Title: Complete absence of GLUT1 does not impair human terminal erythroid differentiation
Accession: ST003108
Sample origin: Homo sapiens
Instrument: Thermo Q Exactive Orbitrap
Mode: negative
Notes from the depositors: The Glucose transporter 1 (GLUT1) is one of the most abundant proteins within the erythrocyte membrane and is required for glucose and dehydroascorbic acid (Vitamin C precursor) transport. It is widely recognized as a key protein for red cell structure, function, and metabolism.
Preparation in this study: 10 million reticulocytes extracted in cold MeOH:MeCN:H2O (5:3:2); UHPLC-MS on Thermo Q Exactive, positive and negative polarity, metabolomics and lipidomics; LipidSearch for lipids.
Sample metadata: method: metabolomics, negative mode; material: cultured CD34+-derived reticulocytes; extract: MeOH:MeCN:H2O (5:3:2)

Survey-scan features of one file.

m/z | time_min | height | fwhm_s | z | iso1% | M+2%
550.8993 | 0.70 | 1.4e4 | 6 | - | - | -
464.9588 | 0.70 | 1.3e4 | 6 | - | - | -
546.9618 | 0.70 | 1.3e4 | 5 | - | - | -
362.9116 | 0.70 | 1.3e4 | 6 | - | - | -
495.0061 | 0.70 | 1.2e4 | 4 | - | - | -
614.9495 | 0.70 | 1.2e4 | 4 | - | - | -
616.9287 | 0.70 | 1.2e4 | 4 | - | - | -
410.9873 | 0.70 | 1.2e4 | 5 | - | - | -
532.9459 | 0.70 | 1.2e4 | 5 | - | - | -
360.9994 | 0.70 | 1.1e4 | 5 | - | - | -
662.8932 | 0.70 | 1.1e4 | 3 | - | - | -
582.9801 | 0.70 | 1.0e4 | 3 | - | - | -
576.9511 | 0.70 | 1.0e4 | 4 | - | - | -
728.9231 | 0.70 | 1.0e4 | 3 | - | - | -
418.9738 | 0.70 | 1.0e4 | 5 | - | - | -
644.9371 | 0.70 | 1.0e4 | 3 | - | - | -
560.9777 | 0.70 | 9.9e3 | 4 | - | - | -
682.9370 | 0.70 | 9.8e3 | 2 | - | - | -
772.9276 | 0.70 | 8.9e3 | 2 | - | - | -
732.9712 | 0.70 | 8.6e3 | 3 | - | - | -
758.9120 | 0.70 | 8.5e3 | 3 | - | - | -
698.9091 | 0.70 | 8.1e3 | 3 | - | - | -
308.9396 | 0.70 | 7.9e3 | 6 | - | - | -
786.9437 | 0.70 | 7.7e3 | 2 | - | - | -
317.9510 | 0.70 | 7.1e3 | 6 | - | - | -
712.9245 | 0.70 | 6.8e3 | 4 | - | - | -
780.9123 | 0.70 | 6.4e3 | 2 | - | - | -
430.9368 | 0.70 | 6.3e3 | 4 | - | - | -
278.9498 | 0.71 | 6.9e4 | 8 | - | - | -
346.9374 | 0.71 | 6.1e4 | 6 | - | - | -
414.9248 | 0.71 | 3.6e4 | 6 | - | - | -
526.9171 | 0.71 | 1.7e4 | 5 | - | - | -
452.9226 | 0.71 | 1.4e4 | 6 | - | - | -
376.9271 | 0.71 | 1.3e4 | 6 | - | - | -
580.8889 | 0.71 | 1.1e4 | 5 | - | - | -
518.9306 | 0.71 | 1.1e4 | 8 | - | - | -
618.8871 | 0.71 | 9.6e3 | 5 | - | - | -
444.9140 | 0.71 | 9.2e3 | 5 | - | - | -
199.0693 | 0.71 | 6.6e3 | 7 | - | - | -
316.9840 | 0.72 | 4.2e4 | 8 | - | - | -
114.9884 | 0.72 | 1.9e4 | 12 | - | - | -
346.9736 | 0.72 | 1.3e4 | 6 | - | - | -
414.9608 | 0.72 | 9.1e3 | 6 | - | - | -
430.8987 | 0.72 | 8.3e3 | 6 | - | - | -
294.9238 | 0.72 | 7.1e3 | 6 | - | - | -
248.9965 | 0.73 | 3.8e4 | 7 | - | - | -
332.9218 | 0.73 | 3.6e4 | 7 | - | - | -
450.9434 | 0.73 | 1.4e4 | 8 | - | - | -
548.9200 | 0.73 | 1.3e4 | 6 | - | - | -
480.9330 | 0.73 | 1.3e4 | 6 | - | - | -
616.9071 | 0.73 | 1.2e4 | 5 | - | - | -
498.8863 | 0.73 | 1.2e4 | 5 | - | - | -
648.8764 | 0.73 | 1.0e4 | 3 | - | - | -
618.8653 | 0.73 | 8.9e3 | 6 | - | - | -
246.9809 | 0.73 | 8.6e3 | 24 | - | - | -
566.8734 | 0.73 | 8.2e3 | 4 | - | - | -
670.8791 | 0.73 | 7.9e3 | 6 | - | - | -
412.9461 | 0.73 | 7.6e3 | 6 | - | - | -
586.9180 | 0.73 | 7.1e3 | 5 | - | - | -
564.8938 | 0.73 | 5.9e3 | 5 | - | - | -
264.9342 | 0.74 | 5.4e4 | 7 | - | - | -
384.9352 | 0.74 | 2.9e4 | 7 | - | - | -
382.9560 | 0.74 | 2.3e4 | 8 | - | - | -
384.9715 | 0.74 | 1.6e4 | 8 | - | - | -
400.9092 | 0.74 | 1.6e4 | 6 | - | - | -
314.9686 | 0.74 | 1.4e4 | 6 | - | - | -
348.8957 | 0.74 | 8.5e3 | 6 | - | - | -
468.9322 | 0.74 | 7.8e3 | 6 | - | - | -
686.8524 | 0.74 | 7.5e3 | 3 | - | - | -
578.8477 | 0.74 | 7.0e3 | 6 | - | - | -
196.9461 | 0.74 | 2.6e4 | 8 | - | - | -
332.9582 | 0.74 | 1.4e4 | 8 | - | - | -
468.8964 | 0.74 | 1.3e4 | 7 | - | - | -
572.9027 | 0.74 | 7.9e3 | 6 | - | - | -
594.8213 | 0.74 | 6.5e3 | 4 | - | - | -
416.8836 | 0.74 | 5.3e3 | 2 | - | - | -
182.9668 | 0.74 | 5.2e3 | 12 | - | - | -
470.8909 | 0.74 | 5.1e3 | 5 | - | - | -
654.9059 | 0.74 | 4.7e3 | 3 | - | - | -
370.9559 | 0.75 | 2.1e4 | 7 | - | - | -
588.8768 | 0.75 | 1.4e4 | 7 | - | - | -
250.9549 | 0.75 | 1.2e4 | 8 | - | - | -
386.9300 | 0.75 | 1.2e4 | 7 | - | - | -
604.8501 | 0.75 | 1.0e4 | 5 | - | - | -
400.9452 | 0.75 | 1.0e4 | 7 | - | - | -
656.8644 | 0.75 | 9.4e3 | 6 | - | - | -
438.9436 | 0.75 | 7.9e3 | 8 | - | - | -
550.8784 | 0.75 | 7.5e3 | 7 | - | - | -
264.9706 | 0.75 | 7.0e3 | 7 | - | - | -
186.9173 | 0.75 | 6.5e3 | 5 | - | - | -
494.8859 | 0.75 | 6.1e3 | 6 | - | - | -
646.8358 | 0.75 | 6.0e3 | 3 | - | - | -
558.8861 | 0.75 | 5.9e3 | 4 | - | - | -
444.8892 | 0.75 | 5.5e3 | 4 | - | - | -
662.8092 | 0.75 | 5.4e3 | 3 | - | - | -
642.8485 | 0.75 | 5.4e3 | 3 | - | - | -
348.9331 | 0.75 | 4.5e3 | 4 | - | - | -
648.7936 | 0.75 | 3.8e3 | 4 | - | - | -
360.9082 | 0.75 | 3.5e3 | 9 | - | - | -
428.9157 | 0.75 | 3.4e3 | 4 | - | - | -
436.9277 | 0.76 | 1.7e4 | 9 | - | - | -
504.9153 | 0.76 | 1.4e4 | 6 | - | - | -
534.9045 | 0.76 | 1.3e4 | 7 | - | - | -
398.9304 | 0.76 | 1.2e4 | 8 | - | - | -
466.9174 | 0.76 | 1.2e4 | 7 | - | - | -
490.8995 | 0.76 | 1.2e4 | 5 | - | - | -
536.8627 | 0.76 | 1.1e4 | 6 | - | - | -
574.8611 | 0.76 | 1.1e4 | 5 | - | - | -
280.9209 | 0.76 | 9.2e3 | 6 | - | - | -
564.8320 | 0.76 | 7.7e3 | 5 | - | - | -
672.8376 | 0.76 | 7.1e3 | 4 | - | - | -
440.9016 | 0.76 | 6.7e3 | 7 | - | - | -
576.8558 | 0.76 | 6.5e3 | 6 | - | - | -
280.9084 | 0.76 | 6.4e3 | 6 | - | - | -
480.8709 | 0.76 | 6.3e3 | 6 | - | - | -
360.9274 | 0.76 | 6.2e3 | 6 | - | - | -
498.8410 | 0.76 | 6.0e3 | 5 | - | - | -
614.8536 | 0.76 | 5.7e3 | 5 | - | - | -
284.9159 | 0.76 | 5.5e3 | 8 | - | - | -
402.9041 | 0.76 | 5.4e3 | 8 | - | - | -
630.8279 | 0.76 | 5.2e3 | 5 | - | - | -
550.8541 | 0.76 | 5.2e3 | 5 | - | - | -
740.8271 | 0.76 | 4.5e3 | 3 | - | - | -
582.8032 | 0.76 | 4.2e3 | 3 | - | - | -
470.8336 | 0.76 | 3.6e3 | 5 | - | - | -
288.9530 | 0.77 | 5.7e4 | 7 | - | - | -
302.9686 | 0.77 | 5.4e4 | 8 | - | - | -
234.9808 | 0.77 | 5.0e4 | 10 | - | - | -
300.9529 | 0.77 | 4.2e4 | 9 | - | - | -
368.9403 | 0.77 | 3.8e4 | 8 | 1 | 8 | -
166.9927 | 0.77 | 3.6e4 | 13 | - | - | -
278.9240 | 0.77 | 2.6e4 | 6 | - | - | -
438.8860 | 0.77 | 2.2e4 | 5 | - | - | -
344.8957 | 0.77 | 2.0e4 | 6 | - | - | -
318.9426 | 0.77 | 2.0e4 | 7 | - | - | -
356.9404 | 0.77 | 1.9e4 | 5 | - | - | -
520.8888 | 0.77 | 1.9e4 | 7 | - | - | -
236.9391 | 0.77 | 1.8e4 | 7 | - | - | -
506.8730 | 0.77 | 1.7e4 | 7 | - | - | -
292.9398 | 0.77 | 1.5e4 | 12 | - | - | -
522.8469 | 0.77 | 1.3e4 | 6 | - | - | -
454.8601 | 0.77 | 1.2e4 | 6 | - | - | -
358.9115 | 0.77 | 1.1e4 | 8 | - | - | -
322.9138 | 0.77 | 9.4e3 | 8 | - | - | -
510.8604 | 0.77 | 9.2e3 | 8 | - | - | -
412.8830 | 0.77 | 8.8e3 | 6 | - | - | -
408.9329 | 0.77 | 8.7e3 | 6 | - | - | -
294.8978 | 0.77 | 8.1e3 | 6 | - | - | -
546.8657 | 0.77 | 8.0e3 | 6 | - | - | -
424.9281 | 0.77 | 7.7e3 | 5 | - | - | -
212.9332 | 0.77 | 7.6e3 | 5 | - | - | -
512.8182 | 0.77 | 7.5e3 | 5 | - | - | -
294.9366 | 0.77 | 7.0e3 | 7 | - | - | -
482.8909 | 0.77 | 6.7e3 | 5 | - | - | -
628.8695 | 0.77 | 5.9e3 | 5 | - | - | -
338.8877 | 0.77 | 5.8e3 | 9 | - | - | -
526.8340 | 0.77 | 5.8e3 | 5 | - | - | -
268.8953 | 0.77 | 5.7e3 | 6 | - | - | -
626.8531 | 0.77 | 5.4e3 | 4 | - | - | -
566.8282 | 0.77 | 5.1e3 | 5 | - | - | -
384.8887 | 0.77 | 5.0e3 | 6 | - | - | -
538.8205 | 0.77 | 4.6e3 | 4 | - | - | -
558.8661 | 0.77 | 4.5e3 | 6 | - | - | -
142.9949 | 0.77 | 4.4e3 | 11 | - | - | -
592.8306 | 0.77 | 4.2e3 | 5 | - | - | -
562.8743 | 0.77 | 4.2e3 | 3 | - | - | -
456.8753 | 0.77 | 4.1e3 | 3 | - | - | -
414.9019 | 0.77 | 3.9e3 | 5 | - | - | -
354.9248 | 0.78 | 5.8e4 | 7 | 1 | 6 | -
276.9083 | 0.78 | 2.7e4 | 7 | - | - | -
384.9146 | 0.78 | 2.1e4 | 7 | - | - | -
210.9361 | 0.78 | 2.0e4 | 7 | - | - | -
304.9269 | 0.78 | 1.9e4 | 7 | - | - | -
452.9018 | 0.78 | 1.9e4 | 7 | - | - | -
422.9123 | 0.78 | 1.8e4 | 6 | - | - | -
394.9171 | 0.78 | 1.3e4 | 6 | - | - | -
410.8913 | 0.78 | 1.3e4 | 7 | - | - | -
496.8446 | 0.78 | 1.2e4 | 5 | - | - | -
372.9141 | 0.78 | 1.1e4 | 7 | - | - | -
386.8730 | 0.78 | 1.0e4 | 8 | - | - | -
478.8784 | 0.78 | 9.6e3 | 7 | - | - | -
468.8755 | 0.78 | 9.3e3 | 8 | - | - | -
130.9563 | 0.78 | 9.3e3 | 9 | - | - | -
560.8812 | 0.78 | 9.0e3 | 5 | - | - | -
428.8567 | 0.78 | 8.8e3 | 5 | - | - | -
332.9012 | 0.78 | 8.8e3 | 9 | - | - | -
330.9429 | 0.78 | 8.6e3 | 8 | - | - | -
590.8350 | 0.78 | 8.5e3 | 5 | - | - | -
454.9172 | 0.78 | 8.2e3 | 7 | - | - | -
224.9519 | 0.78 | 8.2e3 | 7 | - | - | -
562.8398 | 0.78 | 8.2e3 | 5 | - | - | -
426.8987 | 0.78 | 7.8e3 | 6 | - | - | -
346.8922 | 0.78 | 7.7e3 | 8 | - | - | -
306.8980 | 0.78 | 7.5e3 | 12 | - | - | -
644.8434 | 0.78 | 7.3e3 | 3 | - | - | -
544.8500 | 0.78 | 7.1e3 | 6 | - | - | -
334.9167 | 0.78 | 6.9e3 | 6 | - | - | -
388.8883 | 0.78 | 6.9e3 | 5 | - | - | -
320.9009 | 0.78 | 6.9e3 | 6 | - | - | -
442.8728 | 0.78 | 6.7e3 | 7 | - | - | -
508.8685 | 0.78 | 6.6e3 | 6 | - | - | -
476.9202 | 0.78 | 6.3e3 | 6 | - | - | -
226.9101 | 0.78 | 6.3e3 | 5 | - | - | -
346.9113 | 0.78 | 6.2e3 | 5 | - | - | -
484.8241 | 0.78 | 6.1e3 | 5 | - | - | -
536.8378 | 0.78 | 6.0e3 | 4 | - | - | -
414.8788 | 0.78 | 5.6e3 | 4 | - | - | -
580.8060 | 0.78 | 5.6e3 | 6 | - | - | -
482.8661 | 0.78 | 5.4e3 | 5 | - | - | -
552.8371 | 0.78 | 5.4e3 | 5 | - | - | -
628.8116 | 0.78 | 4.7e3 | 3 | - | - | -
530.8914 | 0.78 | 4.6e3 | 4 | - | - | -
362.8853 | 0.78 | 4.6e3 | 4 | - | - | -
416.8405 | 0.78 | 4.3e3 | 23 | - | - | -
552.8115 | 0.78 | 3.9e3 | 6 | - | - | -
606.8090 | 0.78 | 3.7e3 | 4 | - | - | -
528.8765 | 0.78 | 3.5e3 | 6 | - | - | -
574.8396 | 0.78 | 3.4e3 | 5 | - | - | -
520.8654 | 0.78 | 3.0e3 | 4 | - | - | -
370.8986 | 0.79 | 2.7e4 | 7 | - | - | -
138.0547 | 0.79 | 1.2e4 | 4 | - | - | -
374.8854 | 0.79 | 9.7e3 | 6 | - | - | -
462.9048 | 0.79 | 8.0e3 | 5 | - | - | -
492.8941 | 0.79 | 7.6e3 | 7 | - | - | -
400.8886 | 0.79 | 7.2e3 | 8 | - | - | -
142.9480 | 0.79 | 7.0e3 | 7 | - | - | -
444.8311 | 0.79 | 6.9e3 | 6 | - | - | -
400.8623 | 0.79 | 5.9e3 | 8 | - | - | -
560.8240 | 0.79 | 5.9e3 | 5 | - | - | -
440.8809 | 0.79 | 5.6e3 | 6 | - | - | -
620.8241 | 0.79 | 4.9e3 | 5 | - | - | -
362.8670 | 0.79 | 4.6e3 | 5 | - | - | -
430.8530 | 0.79 | 4.4e3 | 7 | - | - | -
330.9168 | 0.79 | 4.1e3 | 11 | - | - | -
129.9744 | 0.80 | 2.0e4 | 9 | - | - | -
290.9240 | 0.80 | 1.1e4 | 12 | - | - | -
180.0656 | 0.80 | 8.8e3 | 4 | - | - | -
424.9067 | 0.80 | 7.6e3 | 10 | - | - | -
612.8377 | 0.80 | 7.1e3 | 5 | - | - | -
120.9263 | 0.80 | 5.5e3 | 9 | - | - | -
294.8794 | 0.80 | 5.4e3 | 6 | - | - | -
308.8564 | 0.80 | 5.4e3 | 6 | - | - | -
492.8367 | 0.80 | 4.5e3 | 9 | - | - | -
266.8792 | 0.80 | 4.5e3 | 7 | - | - | -
398.9041 | 0.80 | 3.7e3 | 9 | - | - | -
318.8978 | 0.80 | 2.9e3 | 2 | - | - | -
224.8946 | 0.81 | 1.6e4 | 10 | - | - | -
272.9581 | 0.81 | 1.4e4 | 14 | - | - | -
292.8824 | 0.81 | 1.4e4 | 9 | - | - | -
360.8698 | 0.81 | 1.3e4 | 6 | - | - | -
154.9271 | 0.81 | 1.1e4 | 11 | - | - | -
168.9510 | 0.81 | 9.1e3 | 12 | - | - | -
278.9053 | 0.81 | 8.9e3 | 8 | - | - | -
494.8521 | 0.81 | 8.0e3 | 6 | - | - | -
198.0739 | 0.81 | 7.5e3 | 5 | - | - | -
332.8750 | 0.81 | 7.1e3 | 8 | - | - | -
114.9788 | 0.81 | 6.0e3 | 15 | - | - | -
226.8918 | 0.81 | 5.8e3 | 10 | - | - | -
250.9104 | 0.81 | 5.5e3 | 10 | - | - | -
200.8887 | 0.81 | 5.4e3 | 10 | - | - | -
406.9173 | 0.81 | 4.9e3 | 9 | - | - | -
244.8974 | 0.81 | 4.9e3 | 9 | - | - | -
372.8940 | 0.81 | 4.5e3 | 11 | - | - | -
460.8889 | 0.81 | 3.8e3 | 8 | - | - | -
304.9643 | 0.81 | 3.7e3 | 5 | - | - | -
234.9235 | 0.81 | 5.7e4 | 11 | - | - | -
152.9770 | 0.81 | 4.6e4 | 13 | - | - | -
258.9423 | 0.81 | 4.4e4 | 10 | - | - | -
302.9112 | 0.81 | 4.0e4 | 9 | - | - | -
232.9651 | 0.81 | 4.0e4 | 16 | - | - | -
208.9205 | 0.81 | 3.5e4 | 9 | - | - | -
130.0860 | 0.81 | 2.6e4 | 5 | - | - | -
274.9164 | 0.81 | 2.5e4 | 10 | - | - | -
145.0858 | 0.81 | 2.2e4 | 9 | - | - | -
326.9299 | 0.81 | 2.2e4 | 8 | - | - | -
316.9270 | 0.81 | 2.1e4 | 12 | - | - | -
248.9134 | 0.81 | 1.6e4 | 9 | - | - | -
342.9037 | 0.81 | 1.4e4 | 10 | - | - | -
318.8851 | 0.81 | 1.4e4 | 9 | - | - | -
340.9454 | 0.81 | 1.3e4 | 10 | - | - | -
128.9792 | 0.81 | 1.1e4 | 11 | - | - | -
270.9003 | 0.81 | 1.1e4 | 8 | - | - | -
408.8755 | 0.81 | 1.1e4 | 10 | - | - | -
367.1052 | 0.81 | 9.7e3 | 9 | - | - | -
392.9016 | 0.81 | 8.7e3 | 9 | - | - | -
68.0126 | 0.81 | 7.9e3 | 16 | - | - | -
316.9009 | 0.81 | 7.9e3 | 8 | - | - | -
424.8496 | 0.81 | 7.6e3 | 9 | - | - | -
76.9574 | 0.81 | 7.4e3 | 15 | - | - | -
173.0809 | 0.81 | 6.8e3 | 7 | - | - | -
426.8652 | 0.81 | 6.8e3 | 8 | - | - | -
230.9471 | 0.81 | 6.8e3 | 18 | - | - | -
122.0233 | 0.81 | 6.5e3 | 25 | - | - | -
330.8592 | 0.81 | 5.9e3 | 13 | - | - | -
476.8628 | 0.81 | 5.8e3 | 7 | - | - | -
490.8789 | 0.81 | 5.7e3 | 6 | - | - | -
398.8466 | 0.81 | 5.2e3 | 7 | - | - | -
127.0135 | 0.81 | 5.1e3 | 9 | - | - | -
238.8845 | 0.81 | 4.9e3 | 9 | - | - | -
280.8613 | 0.81 | 3.6e3 | 10 | - | - | -
252.9132 | 0.81 | 3.3e3 | 7 | - | - | -
156.9242 | 0.81 | 3.3e3 | 13 | - | - | -
269.0877 | 0.81 | 3.2e3 | 3 | - | - | -
216.8629 | 0.81 | 3.0e3 | 4 | - | - | -
390.8596 | 0.81 | 2.9e3 | 3 | - | - | -
282.8534 | 0.81 | 2.9e3 | 6 | - | - | -
190.9541 | 0.82 | 6.2e4 | 16 | - | - | -
248.9393 | 0.82 | 2.2e4 | 16 | - | - | -
340.8880 | 0.82 | 1.3e4 | 13 | - | - | -
324.9142 | 0.82 | 1.2e4 | 10 | - | - | -
210.9175 | 0.82 | 1.1e4 | 10 | - | - | -
250.8976 | 0.82 | 1.0e4 | 11 | - | - | -
264.8875 | 0.82 | 9.8e3 | 11 | - | - | -
356.9196 | 0.82 | 9.2e3 | 11 | - | - | -
290.8904 | 0.82 | 8.4e3 | 13 | - | - | -
146.9818 | 0.82 | 7.7e3 | 11 | - | - | -
354.9039 | 0.82 | 6.4e3 | 15 | - | - | -
356.8622 | 0.82 | 6.4e3 | 12 | - | - | -
150.9613 | 0.82 | 6.2e3 | 15 | - | - | -
422.8913 | 0.82 | 5.7e3 | 12 | - | - | -
380.8807 | 0.82 | 5.7e3 | 9 | - | - | -
96.9206 | 0.82 | 5.5e3 | 12 | - | - | -
364.9068 | 0.82 | 5.4e3 | 10 | - | - | -
246.8979 | 0.82 | 5.2e3 | 21 | - | - | -
236.9219 | 0.82 | 5.1e3 | 9 | - | - | -
516.8555 | 0.82 | 4.9e3 | 4 | - | - | -
240.8816 | 0.82 | 4.0e3 | 9 | - | - | -
382.8731 | 0.82 | 4.0e3 | 7 | - | - | -
432.8943 | 0.82 | 3.8e3 | 5 | - | - | -
288.9321 | 0.83 | 9.6e3 | 15 | - | - | -
198.8916 | 0.83 | 7.8e3 | 13 | - | - | -
448.8681 | 0.83 | 3.8e3 | 8 | - | - | -
354.9612 | 0.83 | 3.1e3 | 9 | - | - | -
74.9603 | 0.84 | 1.8e4 | 17 | - | - | -
80.9153 | 0.84 | 6.7e3 | 10 | - | - | -
108.9005 | 0.85 | 6.5e3 | 11 | - | - | -
166.9353 | 0.85 | 5.1e3 | 20 | - | - | -
400.8424 | 0.85 | 2.7e3 | 12 | - | - | -
462.8839 | 0.85 | 2.4e3 | 7 | - | - | -
384.8680 | 0.86 | 2.7e3 | 13 | - | - | -
180.9253 | 0.87 | 2.2e4 | 17 | - | - | -
222.9363 | 0.87 | 8.6e3 | 22 | - | - | -
262.8718 | 0.87 | 7.7e3 | 23 | - | - | -
182.9224 | 0.87 | 7.4e3 | 15 | - | - | -
262.9292 | 0.87 | 6.1e3 | 12 | - | - | -
178.9872 | 0.87 | 5.7e3 | 7 | - | - | -
254.8585 | 0.87 | 4.7e3 | 11 | - | - | -
352.8623 | 0.87 | 3.4e3 | 18 | - | - | -
446.8521 | 0.87 | 2.8e3 | 8 | - | - | -
412.8623 | 0.87 | 2.8e3 | 4 | - | - | -
236.8923 | 0.87 | 2.6e3 | 12 | - | - | -
94.9791 | 0.87 | 3.2e4 | 6 | - | - | -
206.9283 | 0.87 | 2.7e4 | 18 | - | - | -
256.9266 | 0.87 | 1.3e4 | 21 | - | - | -
312.8934 | 0.87 | 8.9e3 | 18 | - | - | -
188.9384 | 0.87 | 8.2e3 | 26 | - | - | -
126.9037 | 0.87 | 7.5e3 | 8 | - | - | -
222.9024 | 0.87 | 5.8e3 | 20 | - | - | -
286.8905 | 0.87 | 5.6e3 | 10 | - | - | -
314.8854 | 0.87 | 4.5e3 | 9 | - | - | -
266.8851 | 0.87 | 3.3e3 | 5 | - | - | -
346.8333 | 0.87 | 3.0e3 | 10 | - | - | -
240.9813 | 0.87 | 2.6e3 | 4 | - | - | -
118.9503 | 0.88 | 7.6e3 | 18 | - | - | -
90.9342 | 0.88 | 3.9e3 | 11 | - | - | -
110.8975 | 0.88 | 3.7e3 | 11 | - | - | -
127.0751 | 0.88 | 2.9e3 | 15 | - | - | -
378.9225 | 0.88 | 2.9e3 | 8 | - | - | -
156.0655 | 0.88 | 2.1e3 | 8 | - | - | -
196.8992 | 0.89 | 1.1e4 | 13 | - | - | -
122.9662 | 0.89 | 6.3e3 | 10 | - | - | -
394.8962 | 0.89 | 3.9e3 | 12 | - | - | -
160.9483 | 0.89 | 3.8e3 | 13 | - | - | -
264.8691 | 0.89 | 3.4e3 | 10 | - | - | -
304.9398 | 0.89 | 2.3e3 | 12 | - | - | -
436.9067 | 0.89 | 2.0e3 | 4 | - | - | -
220.9182 | 0.90 | 6.2e3 | 13 | - | - | -
350.8702 | 0.90 | 5.3e3 | 20 | - | - | -
328.8673 | 0.90 | 4.6e3 | 13 | - | - | -
264.9136 | 0.90 | 3.6e3 | 13 | - | - | -
344.8748 | 0.90 | 3.5e3 | 11 | - | - | -
362.8911 | 0.90 | 3.1e3 | 11 | - | - | -
418.8574 | 0.90 | 2.6e3 | 6 | - | - | -
246.9211 | 0.90 | 2.5e3 | 15 | - | - | -
462.1170 | 0.90 | 2.5e3 | 5 | - | - | -
204.9699 | 0.91 | 1.8e4 | 45 | - | - | -
272.9008 | 0.91 | 1.4e4 | 21 | - | - | -
288.8747 | 0.91 | 7.4e3 | 13 | - | - | -
229.0574 | 0.91 | 4.7e3 | 8 | - | - | -
203.0319 | 0.91 | 4.6e3 | 9 | - | - | -
198.8965 | 0.91 | 4.2e3 | 13 | - | - | -
134.9243 | 0.91 | 4.0e3 | 19 | - | - | -
168.9721 | 0.91 | 3.1e3 | 19 | - | - | -
370.8776 | 0.91 | 3.1e3 | 9 | - | - | -
432.8156 | 0.91 | 2.8e3 | 17 | - | - | -
132.0289 | 0.91 | 2.5e3 | 4 | - | - | -
182.9877 | 0.91 | 2.3e3 | 20 | - | - | -
386.8258 | 0.91 | 2.1e3 | 10 | - | - | -
370.9348 | 0.91 | 2.1e3 | 4 | - | - | -
360.8490 | 0.91 | 2.0e3 | 7 | - | - | -
